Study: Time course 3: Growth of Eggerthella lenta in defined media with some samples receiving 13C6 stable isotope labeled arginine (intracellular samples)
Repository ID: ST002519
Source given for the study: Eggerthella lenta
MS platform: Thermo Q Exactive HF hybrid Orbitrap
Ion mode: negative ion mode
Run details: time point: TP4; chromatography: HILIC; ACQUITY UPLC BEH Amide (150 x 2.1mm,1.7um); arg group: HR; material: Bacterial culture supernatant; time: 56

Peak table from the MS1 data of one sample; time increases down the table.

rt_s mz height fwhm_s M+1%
197 140.986 5.4e4 14 -
198 186.864 1.5e4 62 -
199 118.051 1.2e5 81 -
199 134.014 4.0e4 6 -
199 335.891 3.6e4 45 -
199 112.989 3.5e4 11 -
199 113.009 2.5e4 6 -
200 100.934 1.9e5 29 -
200 111.020 1.2e5 55 -
200 221.903 2.8e4 78 -
200 174.926 1.9e4 5 -
201 181.072 1.4e5 7 10
201 68.014 4.1e4 169 -
201 103.920 2.8e4 11 -
201 172.868 2.7e4 50 -
201 157.931 1.3e4 12 -
202 86.000 8.9e4 195 -
202 91.020 5.5e4 7 -
202 113.007 3.7e4 51 -
202 165.023 3.6e4 75 -
202 214.936 2.0e4 20 -
202 192.911 1.4e4 58 -
202 66.010 2.3e4 139 -
202 187.908 1.7e4 14 -
203 171.043 1.8e4 7 -
204 61.998 4.3e4 11 -
204 190.978 2.3e4 57 -
204 212.021 1.9e4 5 -
204 214.940 1.6e4 26 -
205 61.980 4.6e4 16 -
205 112.964 3.4e4 26 -
205 205.054 2.3e4 11 -
205 190.881 2.1e4 28 -
205 214.824 1.9e4 26 -
205 187.815 1.7e4 5 -
205 133.051 7.2e4 8 -
205 315.834 5.3e4 57 -
205 96.960 5.2e4 65 -
205 134.014 3.2e4 19 -
205 119.947 2.8e4 80 -
205 173.046 2.0e4 15 -
205 168.067 1.4e4 17 -
205 212.087 1.4e4 8 -
205 223.909 1.4e4 24 -
205 194.906 1.3e4 36 -
206 93.046 5.9e4 7 -
206 190.975 1.8e4 8 -
207 91.001 4.3e4 5 -
208 376.813 1.9e4 40 -
208 177.903 1.5e4 57 -
208 187.813 1.5e4 6 -
209 146.972 1.6e4 13 -
209 212.063 1.3e4 32 -
214 134.895 2.0e4 37 -
214 212.134 2.0e4 12 -
214 187.910 1.5e4 18 -
214 89.025 1.4e5 8 -
214 221.843 2.9e4 63 -
214 136.894 1.3e4 19 -
215 212.021 2.2e4 20 -
216 325.862 2.9e4 73 -
216 225.088 2.3e4 6 -
216 294.897 1.6e4 30 -
218 61.979 4.0e4 5 -
218 242.900 2.1e4 28 -
218 214.081 1.3e4 43 -
219 188.862 3.5e4 77 -
219 102.957 1.5e4 45 -
220 169.051 2.7e4 17 -
220 61.998 4.2e4 11 -
220 128.010 2.2e4 5 -
220 229.039 2.1e4 12 -
220 231.051 2.0e4 13 -
220 146.971 1.8e4 14 -
220 299.866 1.7e4 45 -
222 118.023 9.8e4 4 -
223 190.975 1.8e4 12 -
223 125.873 1.8e4 37 -
223 231.866 1.6e4 52 -
224 140.986 5.2e4 17 -
224 185.007 3.4e4 10 -
224 298.931 2.3e4 8 -
224 294.180 1.3e4 35 -
225 255.822 2.0e5 50 -
225 261.942 2.1e4 7 -
226 99.009 1.1e5 8 -
226 241.885 4.4e4 9 -
226 207.089 3.8e4 10 -
226 279.858 3.0e4 8 -
226 269.911 2.5e4 8 -
226 257.028 2.2e4 6 -
226 258.819 2.2e4 27 -
226 237.931 1.6e4 102 -
226 301.922 1.5e4 7 -
226 178.051 1.3e4 48 -
227 216.944 1.5e5 8 5
227 73.030 1.2e5 9 -
227 201.997 8.8e4 9 -
227 195.811 5.6e4 63 -
227 257.948 5.0e4 8 -
227 199.805 3.4e4 50 -
227 277.861 3.2e4 8 -
227 172.954 2.0e4 7 -
227 224.827 1.9e4 35 -
227 173.093 1.9e4 10 -
227 256.822 1.7e4 45 -
227 231.998 1.6e4 19 -
227 281.855 1.3e4 7 -
227 206.915 1.1e5 9 -
227 233.936 9.3e4 8 -
227 208.912 3.2e4 10 -
227 288.966 3.0e4 6 -
227 296.930 2.8e4 8 -
227 222.830 2.6e4 51 -
227 284.932 2.4e4 10 -
227 243.881 2.4e4 8 -
227 235.920 2.4e4 7 -
227 199.942 2.2e4 9 -
227 379.865 2.1e4 11 -
227 237.092 1.7e4 7 -
227 174.978 1.7e4 10 -
227 311.925 1.3e4 10 -
228 174.097 3.4e4 8 -
228 231.995 1.4e4 16 -
228 175.063 1.3e4 17 -
229 143.035 1.6e5 12 -
229 185.866 8.1e4 119 -
229 284.838 2.6e4 32 -
229 253.827 1.7e4 23 -
229 181.051 1.6e4 21 -
229 91.020 4.0e4 5 -
229 161.026 2.5e4 24 -
229 124.955 1.8e4 29 -
229 122.025 1.5e4 16 -
230 99.045 3.1e4 14 -
231 176.039 4.6e4 14 -
231 124.984 1.4e4 22 -
231 144.038 1.3e4 9 -
232 100.934 1.8e5 40 -
232 90.987 5.2e4 4 -
232 282.841 3.6e4 60 -
232 89.009 2.1e4 7 -
233 130.051 9.1e4 8 -
233 229.953 2.3e4 22 -
233 146.941 1.5e4 34 -
233 141.868 1.2e5 119 -
233 197.808 6.8e4 52 -
233 265.148 2.6e4 33 -
233 212.131 2.3e4 35 -
234 114.024 1.6e4 24 -
235 91.019 5.4e4 16 -
235 187.908 1.8e4 21 -
235 231.998 1.8e4 14 -
235 210.868 1.5e4 35 -
235 171.947 9.9e4 20 -
235 164.836 7.8e4 73 -
235 259.816 7.2e4 51 -
235 115.021 6.4e4 23 -
235 165.023 3.1e4 9 -
235 89.040 2.1e4 13 -
235 146.971 1.4e4 12 -
235 388.842 1.3e4 24 -
235 215.886 1.3e4 26 -
236 174.002 2.6e4 20 -
238 61.980 3.9e4 12 -
238 205.940 2.2e4 18 -
238 113.926 2.2e4 111 -
238 190.950 1.3e4 16 -
239 188.949 9.2e4 20 -
239 185.013 4.9e4 12 -
239 178.920 3.7e4 19 -
239 61.998 3.2e4 4 -
239 113.009 2.8e4 5 -
239 268.935 2.2e4 18 -
239 187.910 1.5e4 9 -
239 357.881 1.4e4 48 -
239 231.870 1.3e4 42 -
239 325.185 3.2e4 17 -
239 212.021 1.6e4 13 -
239 214.940 1.4e4 8 -
240 241.916 2.0e4 16 -
241 144.959 2.1e4 20 -
241 240.855 1.6e4 11 -
242 219.846 4.7e4 62 -
242 261.893 2.8e4 49 -
242 263.890 2.2e4 37 -
242 297.869 2.0e4 38 -
242 256.937 1.6e4 20 -
242 299.919 9.1e4 63 -
242 113.989 5.5e4 171 -
242 91.019 4.4e4 5 -
242 317.831 4.2e4 55 -
242 197.963 4.2e4 20 -
242 90.987 4.1e4 8 -
242 113.007 3.8e4 22 -
242 157.012 3.7e4 18 -
242 112.963 3.4e4 7 -
242 311.169 3.2e4 15 -
242 238.858 2.5e4 13 -
242 213.890 1.9e4 18 -
242 339.200 1.8e4 14 -
242 333.839 1.8e4 17 -
243 91.000 1.5e4 5 -
245 265.877 6.4e4 16 -
245 214.825 1.3e4 13 -
245 90.028 4.6e4 32 -
245 182.811 1.9e4 6 -
245 142.982 1.6e4 8 -
245 175.981 1.6e4 10 -
245 305.216 1.4e4 10 -
246 178.815 1.7e5 5 -
246 176.817 1.1e5 5 -
246 180.813 7.8e4 5 -
246 202.998 1.3e4 48 -
247 243.755 5.3e4 13 -
247 112.964 4.3e4 13 -
247 100.961 2.5e4 31 -
247 277.185 2.4e4 13 -
247 257.734 1.5e4 13 -
248 208.787 1.5e5 16 -
248 241.758 7.6e4 13 -
248 239.761 4.5e4 12 -
248 359.783 2.5e4 13 -
248 291.200 1.7e4 16 -
248 245.753 1.7e4 8 -
249 361.781 4.0e4 12 -
249 214.821 3.8e4 15 -
249 146.906 3.1e4 14 -
249 284.806 2.2e4 13 -
249 89.009 1.8e4 12 -
249 249.742 1.7e4 9 -
249 313.795 1.5e4 10 -
249 363.778 1.3e4 13 -
250 301.769 1.9e5 13 8
250 299.772 1.1e5 13 -
250 165.895 7.8e4 11 -
250 163.897 7.3e4 12 -
250 309.801 5.1e4 10 -
250 276.761 4.1e4 10 -
250 160.044 3.9e4 46 -
250 80.903 3.1e4 6 -
250 246.746 3.0e4 10 -
250 305.679 2.7e4 10 -
250 385.786 2.6e4 11 -
250 263.795 2.4e4 10 -
250 207.847 2.4e4 10 -
250 280.756 2.3e4 9 -
250 257.839 2.0e4 9 -
250 264.823 1.7e4 14 -
250 294.835 1.7e4 9 -
250 146.941 1.5e4 4 -
250 259.732 1.5e4 12 -
251 283.710 9.2e4 10 -
251 265.852 8.2e4 12 -
251 267.850 7.7e4 10 -
251 182.825 7.0e4 8 -
251 311.798 5.6e4 10 -
251 405.731 4.8e4 9 -
251 251.787 3.4e4 11 -
251 158.845 3.3e4 8 -
251 113.009 3.3e4 9 -
251 387.767 3.0e4 10 -
251 281.755 2.7e4 9 -
251 164.093 2.5e4 5 -
251 251.740 2.4e4 10 -
251 303.786 2.3e4 8 -
251 259.837 2.1e4 11 -
251 143.912 1.9e4 13 -
251 253.784 1.8e4 10 -
251 233.763 1.7e4 9 -
251 385.769 1.5e4 9 -
251 218.815 1.4e4 16 -
251 372.738 1.3e4 7 -
251 343.722 1.7e5 9 -
251 150.079 8.5e4 5 -
251 355.748 7.3e4 8 -
251 124.924 6.9e4 10 -
251 185.817 3.1e4 15 -
251 78.931 3.1e4 4 -
251 346.719 2.8e4 10 -
251 403.733 2.6e4 9 -
251 269.847 2.5e4 10 -
251 356.677 2.4e4 7 -
251 351.790 2.2e4 8 -
251 253.737 1.8e4 10 -
251 216.898 1.4e4 7 -
251 168.931 1.3e4 8 -
252 106.070 9.0e4 6 -
252 126.922 7.8e4 9 -
252 149.075 4.9e4 4 -
252 303.681 4.3e4 10 -
252 78.906 3.0e4 10 -
252 209.845 2.3e4 8 -
252 273.824 1.4e4 7 -
253 262.766 5.6e4 9 -
253 205.901 2.9e4 7 -
253 182.857 2.7e4 10 -
253 249.790 2.4e4 12 -
253 321.827 2.0e4 10 -
253 168.842 1.6e4 13 -
253 177.870 1.5e4 6 -
253 222.870 1.4e4 10 -
254 393.665 1.0e5 7 -
254 379.601 8.8e4 6 -
254 289.703 7.0e4 10 -
254 341.684 6.5e4 8 -
254 91.020 4.9e4 8 -
254 261.816 4.6e4 9 -
254 258.770 4.5e4 10 -
254 335.651 4.2e4 7 -
254 184.823 3.7e4 9 -
254 180.827 3.7e4 8 -
254 293.739 3.6e4 10 -
254 78.932 3.4e4 8 -
254 307.764 2.6e4 8 -
254 290.695 2.5e4 7 -
254 148.904 2.4e4 10 -
254 312.727 2.4e4 9 -
254 431.716 2.0e4 8 -
254 203.903 1.9e4 6 -
254 344.721 1.8e4 6 -
254 305.784 1.6e4 7 -
254 89.040 1.5e4 23 -
254 341.726 1.5e4 4 -
254 419.707 1.5e4 7 -
254 327.660 1.5e5 8 -
254 387.671 1.3e5 7 -
254 371.610 1.1e5 7 -
254 224.849 9.7e4 10 -
254 260.768 9.7e4 9 -
254 295.737 8.1e4 8 -
254 305.765 7.0e4 8 -
254 339.686 6.5e4 7 -
254 297.734 5.7e4 8 -
254 301.683 4.4e4 10 -
254 357.746 3.9e4 8 -
254 328.755 3.6e4 9 -
254 353.750 3.5e4 9 -
254 271.845 2.9e4 10 -
254 180.859 2.8e4 11 -
254 407.728 2.8e4 8 -
254 337.689 2.7e4 7 -
254 218.896 2.5e4 7 -
254 383.788 2.5e4 13 -
254 265.793 2.4e4 11 -
254 433.714 2.4e4 6 -
254 309.743 2.2e4 8 -
254 178.844 2.2e4 8 -
254 229.767 2.2e4 10 -
254 207.899 2.1e4 7 -
254 305.842 2.1e4 10 -
254 330.754 1.9e4 8 -
254 319.829 1.9e4 10 -
254 304.794 1.9e4 8 -
254 180.843 1.8e4 7 -
254 69.441 1.5e4 10 -
254 314.725 1.4e4 9 -
254 301.788 1.4e4 7 -
255 254.734 1.3e5 10 -
255 226.847 8.6e4 10 -
255 273.765 7.7e4 9 -
255 270.946 7.0e4 9 -
255 272.944 6.0e4 9 -
255 231.765 3.8e4 9 -
255 69.440 2.1e4 10 -
255 307.840 1.9e4 14 -
255 221.863 1.6e4 9 -
255 326.758 1.6e4 9 -
255 372.778 1.5e4 7 -
256 226.761 1.1e5 13 -
256 243.837 6.9e4 14 -
256 229.815 5.8e4 16 -
256 216.818 5.3e4 15 -
256 262.827 3.7e4 12 -
256 212.837 3.7e4 7 -
256 145.051 2.7e4 98 -
256 202.796 1.9e4 14 -
256 166.844 1.8e4 11 -
256 172.828 1.4e4 12 -
256 102.934 1.3e4 15 -
257 241.839 8.1e4 13 -
257 187.815 5.2e4 8 -
257 113.008 3.2e4 12 -
257 311.825 3.2e4 13 -
257 309.827 3.1e4 14 -
257 214.835 2.4e4 15 -
257 257.832 2.0e4 8 -
257 282.808 1.7e4 13 -
257 261.828 1.7e4 7 -
257 141.915 1.4e4 13 -
257 256.834 4.1e4 14 -
257 210.784 2.3e4 15 -
259 254.016 6.7e4 10 -
259 305.013 2.8e4 11 -
259 144.854 1.7e4 16 -
259 158.046 1.3e4 5 -
260 130.051 9.6e4 22 -
260 255.822 5.7e4 19 -
260 257.819 5.3e4 21 -
260 329.191 4.2e4 22 -
